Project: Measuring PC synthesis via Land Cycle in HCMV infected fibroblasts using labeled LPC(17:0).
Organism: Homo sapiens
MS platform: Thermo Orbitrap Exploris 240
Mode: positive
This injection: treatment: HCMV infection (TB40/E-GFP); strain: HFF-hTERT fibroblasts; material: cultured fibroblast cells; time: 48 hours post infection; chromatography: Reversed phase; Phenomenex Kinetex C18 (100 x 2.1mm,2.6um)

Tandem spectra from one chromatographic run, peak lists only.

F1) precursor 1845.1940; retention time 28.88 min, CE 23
strong (>30%): 1513.254 1276.240 1272.598 1209.574 892.810 209.371 202.089

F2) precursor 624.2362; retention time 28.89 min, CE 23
strong (>30%): 202.078
medium (5-30%): 558.201 525.689 434.839 399.122 376.986 269.109 180.220 97.876

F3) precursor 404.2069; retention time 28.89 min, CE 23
strong (>30%): 202.077
medium (5-30%): 378.669 348.068 241.241 228.964 98.057

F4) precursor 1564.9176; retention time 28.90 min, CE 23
strong (>30%): 573.603 202.078
medium (5-30%): 934.597 918.966 676.528 516.660 433.650 411.859 302.111 243.469

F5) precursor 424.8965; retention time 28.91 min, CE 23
strong (>30%): 202.077
medium (5-30%): 275.226 120.923 104.951 52.990

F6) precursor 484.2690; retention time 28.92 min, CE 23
strong (>30%): 484.276 202.077
medium (5-30%): 357.792 281.225 240.205 199.118 143.092 98.898

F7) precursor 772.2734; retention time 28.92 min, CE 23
strong (>30%): 202.077
medium (5-30%): 689.242 324.072 249.269 235.766 107.967 80.948

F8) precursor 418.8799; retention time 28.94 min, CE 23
strong (>30%): 372.162 365.114 362.240 350.843 338.190 244.741 228.968 129.132 58.893

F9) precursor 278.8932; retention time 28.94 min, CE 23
strong (>30%): 259.288 190.784 146.920

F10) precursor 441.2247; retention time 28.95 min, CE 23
strong (>30%): 441.224
weak (<5%): 362.265 261.975 168.986 133.047 126.065 71.971

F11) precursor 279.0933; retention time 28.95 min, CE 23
strong (>30%): 279.093
medium (5-30%): 59.013
weak (<5%): 212.301 201.487 180.486 76.250 68.960 50.854

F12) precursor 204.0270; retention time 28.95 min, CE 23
strong (>30%): 204.027
medium (5-30%): 157.042 77.111

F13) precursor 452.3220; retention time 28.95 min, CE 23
strong (>30%): 376.928 281.849 230.056 124.064 86.955

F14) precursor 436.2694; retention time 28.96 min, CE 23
strong (>30%): 217.591 154.174 153.285 136.869 131.358 108.182 88.614 83.136 69.613 53.663

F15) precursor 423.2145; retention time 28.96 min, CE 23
strong (>30%): 423.214
medium (5-30%): 228.971 165.958 84.892 80.043

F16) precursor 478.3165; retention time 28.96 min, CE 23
strong (>30%): 280.743 268.307 264.958 257.314 189.909 170.217 99.935 52.006

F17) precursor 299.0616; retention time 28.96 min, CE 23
strong (>30%): 299.061 228.970 225.127 207.228 159.197 62.930

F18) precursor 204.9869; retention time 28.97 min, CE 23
strong (>30%): 204.987
medium (5-30%): 202.089 176.894 118.999 88.978 56.039 53.059

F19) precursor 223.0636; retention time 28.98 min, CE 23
strong (>30%): 223.064
medium (5-30%): 90.952 61.092

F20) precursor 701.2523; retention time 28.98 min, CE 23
strong (>30%): 454.071 405.865 228.962 217.140 165.961 152.151 95.907

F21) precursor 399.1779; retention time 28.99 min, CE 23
strong (>30%): 399.178
weak (<5%): 330.462 297.436 228.967 178.698 154.801 119.671 118.449 112.677 95.225 91.616 68.434 57.772 51.471

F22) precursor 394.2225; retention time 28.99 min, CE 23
strong (>30%): 228.970
medium (5-30%): 366.952 282.251 188.942 110.029 76.077

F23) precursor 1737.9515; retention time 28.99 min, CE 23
strong (>30%): 1418.671 1282.412 1175.070 1101.966 905.824 900.956 840.355 839.714 539.658 509.487 381.919 353.698 174.986

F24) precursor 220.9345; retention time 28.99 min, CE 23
strong (>30%): 90.977
medium (5-30%): 165.055 157.175 99.027

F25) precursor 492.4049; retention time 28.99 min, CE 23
strong (>30%): 435.008 407.741 376.231 109.045 71.887

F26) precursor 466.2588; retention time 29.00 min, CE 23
strong (>30%): 368.701 214.681 146.513 143.459 120.678 88.222 83.256 81.675 53.819 52.414 50.591

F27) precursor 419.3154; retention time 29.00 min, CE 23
strong (>30%): 228.966
medium (5-30%): 192.179 192.044 76.990 70.879

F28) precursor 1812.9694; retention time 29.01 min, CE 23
strong (>30%): 575.098 561.849 533.547 454.448 275.364 250.595 185.688 156.496 151.936

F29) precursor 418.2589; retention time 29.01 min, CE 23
strong (>30%): 232.668 181.369 148.186 121.745 105.381 66.157 62.315 58.414

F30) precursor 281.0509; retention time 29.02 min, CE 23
strong (>30%): 281.051 262.110 202.089 191.961 70.101

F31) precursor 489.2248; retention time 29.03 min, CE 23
strong (>30%): 489.225
medium (5-30%): 395.369 303.115 84.092 63.965

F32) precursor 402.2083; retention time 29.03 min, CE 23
strong (>30%): 341.651 336.326 252.792 206.093 171.913 146.131 119.935 73.905 69.069

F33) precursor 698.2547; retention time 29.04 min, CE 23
strong (>30%): 624.417 525.471 483.259 385.830 228.972 228.960 193.914 179.803 169.949

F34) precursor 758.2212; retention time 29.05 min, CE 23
strong (>30%): 503.107 429.089 415.036 355.070 299.062 281.051
medium (5-30%): 547.321 359.028 341.018 295.104 239.094 225.043 221.084 167.055 149.045
weak (<5%): 517.790 185.887 88.978

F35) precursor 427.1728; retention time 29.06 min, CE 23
strong (>30%): 427.173
medium (5-30%): 325.054 228.968 178.901 124.945 90.110 88.978

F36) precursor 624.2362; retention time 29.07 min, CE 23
strong (>30%): 417.967 228.967 145.161 76.042

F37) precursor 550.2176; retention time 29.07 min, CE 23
strong (>30%): 228.972 228.956 202.089 135.002
medium (5-30%): 545.770 397.823 117.857 75.020

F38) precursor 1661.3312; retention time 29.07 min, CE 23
strong (>30%): 1368.812 876.570 533.310 523.538 454.774 440.694 352.747 318.787 241.955 190.953 176.676

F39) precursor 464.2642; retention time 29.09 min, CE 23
strong (>30%): 357.674 224.567 208.387 130.669 106.001 104.832 99.715 81.269 62.339 60.068 52.306

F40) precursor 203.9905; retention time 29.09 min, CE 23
strong (>30%): 203.990
medium (5-30%): 186.050 172.911 66.943

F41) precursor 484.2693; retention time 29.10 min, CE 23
strong (>30%): 484.274 460.767 163.824 146.875

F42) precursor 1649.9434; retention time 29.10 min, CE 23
strong (>30%): 1480.978 1445.417 822.180 427.669 422.806 399.202 342.970 287.046 261.622 260.749 202.089 198.948 154.163

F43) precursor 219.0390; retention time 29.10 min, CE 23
strong (>30%): 219.038
medium (5-30%): 52.083

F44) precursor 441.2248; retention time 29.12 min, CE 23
strong (>30%): 441.225
weak (<5%): 417.997 360.421 273.920 187.932 178.792

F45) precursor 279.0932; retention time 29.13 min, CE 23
strong (>30%): 279.093
medium (5-30%): 228.969 87.054 76.054

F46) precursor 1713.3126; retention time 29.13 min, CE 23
strong (>30%): 1446.521 826.872 434.218 252.344 239.753 238.769 228.965 204.184 201.759 160.260 152.572

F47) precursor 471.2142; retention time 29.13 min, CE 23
strong (>30%): 471.214
medium (5-30%): 190.224 116.488 108.780 78.964 55.264

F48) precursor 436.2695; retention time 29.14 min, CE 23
strong (>30%): 358.664 338.493 333.366 287.541 224.041 165.452 128.190 111.837 110.802 55.470

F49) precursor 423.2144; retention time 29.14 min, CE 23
strong (>30%): 423.215
medium (5-30%): 395.480 303.091 194.233 98.132 76.058

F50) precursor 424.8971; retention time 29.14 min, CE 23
strong (>30%): 400.043 129.953 121.873 111.878 109.075

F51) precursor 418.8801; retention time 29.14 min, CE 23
strong (>30%): 202.078
medium (5-30%): 369.932 311.979 203.082 115.934 50.937

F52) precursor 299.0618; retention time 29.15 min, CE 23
strong (>30%): 228.966 202.078
medium (5-30%): 299.061 225.128 84.964

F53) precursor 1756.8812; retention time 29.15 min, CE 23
strong (>30%): 202.078
medium (5-30%): 1660.870 1236.300 653.157 521.982 500.716 278.565 203.082 174.500 169.997 169.007 158.989 151.621

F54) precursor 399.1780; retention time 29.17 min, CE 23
strong (>30%): 399.178
medium (5-30%): 202.078
weak (<5%): 193.138 132.150 96.089 67.964 64.986

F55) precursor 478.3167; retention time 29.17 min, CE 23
strong (>30%): 202.078
medium (5-30%): 286.152 228.967 203.835 143.976 129.000 73.089

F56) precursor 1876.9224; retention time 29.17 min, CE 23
strong (>30%): 202.078
medium (5-30%): 1059.676 725.397 611.707 437.081 377.636 369.693 294.405 284.894 245.676 185.402

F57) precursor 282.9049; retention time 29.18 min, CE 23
strong (>30%): 202.077
medium (5-30%): 221.967 203.083 193.237 107.917

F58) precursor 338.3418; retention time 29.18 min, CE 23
strong (>30%): 338.342 202.078
medium (5-30%): 221.175 162.919 145.833 115.858 103.940 62.982

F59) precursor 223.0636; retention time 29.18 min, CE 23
strong (>30%): 223.064 202.078
medium (5-30%): 207.033 190.915 184.849 62.909 61.914

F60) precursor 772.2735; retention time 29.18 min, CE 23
strong (>30%): 202.078
medium (5-30%): 473.813 459.668 258.794 80.948

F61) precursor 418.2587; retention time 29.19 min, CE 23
strong (>30%): 342.753 260.155 235.351 216.790 156.461 93.160 84.364 57.358

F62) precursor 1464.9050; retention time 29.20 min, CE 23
strong (>30%): 1372.087 620.696 384.495 186.816

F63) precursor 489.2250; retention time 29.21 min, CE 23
strong (>30%): 489.226
medium (5-30%): 419.968 325.058 150.950 132.087 95.036

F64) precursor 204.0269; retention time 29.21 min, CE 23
strong (>30%): 204.027
medium (5-30%): 83.908

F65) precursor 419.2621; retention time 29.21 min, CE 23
strong (>30%): 200.828 128.952 114.850 91.116 88.978 78.076

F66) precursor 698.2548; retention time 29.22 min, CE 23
strong (>30%): 295.103 228.966 83.043 78.083

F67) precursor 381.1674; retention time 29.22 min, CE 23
strong (>30%): 381.167
medium (5-30%): 378.448 341.324 196.156 94.124

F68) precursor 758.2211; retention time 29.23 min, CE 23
strong (>30%): 503.107 429.089 415.037 359.028 355.070 299.062 281.051
medium (5-30%): 341.018 299.082 295.104 252.226 239.096 225.043 221.085 167.055 149.045 80.948
weak (<5%): 392.121

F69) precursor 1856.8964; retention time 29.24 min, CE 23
strong (>30%): 923.525 922.653 485.186 306.725 259.215 228.964 176.737 165.692 164.681

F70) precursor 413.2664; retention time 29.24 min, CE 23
strong (>30%): 413.265
medium (5-30%): 304.886 239.182 212.897 92.893

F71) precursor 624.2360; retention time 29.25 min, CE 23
strong (>30%): 347.435 302.954 162.292 138.509 133.899 116.544 97.631 96.596 92.810 81.103 76.769 66.295

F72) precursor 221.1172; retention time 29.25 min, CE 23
strong (>30%): 221.117
medium (5-30%): 90.977

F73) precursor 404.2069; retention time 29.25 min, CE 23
strong (>30%): 228.970 86.994 64.919 58.977

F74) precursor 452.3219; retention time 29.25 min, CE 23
strong (>30%): 394.005 320.965 176.946 167.159 121.964 87.013
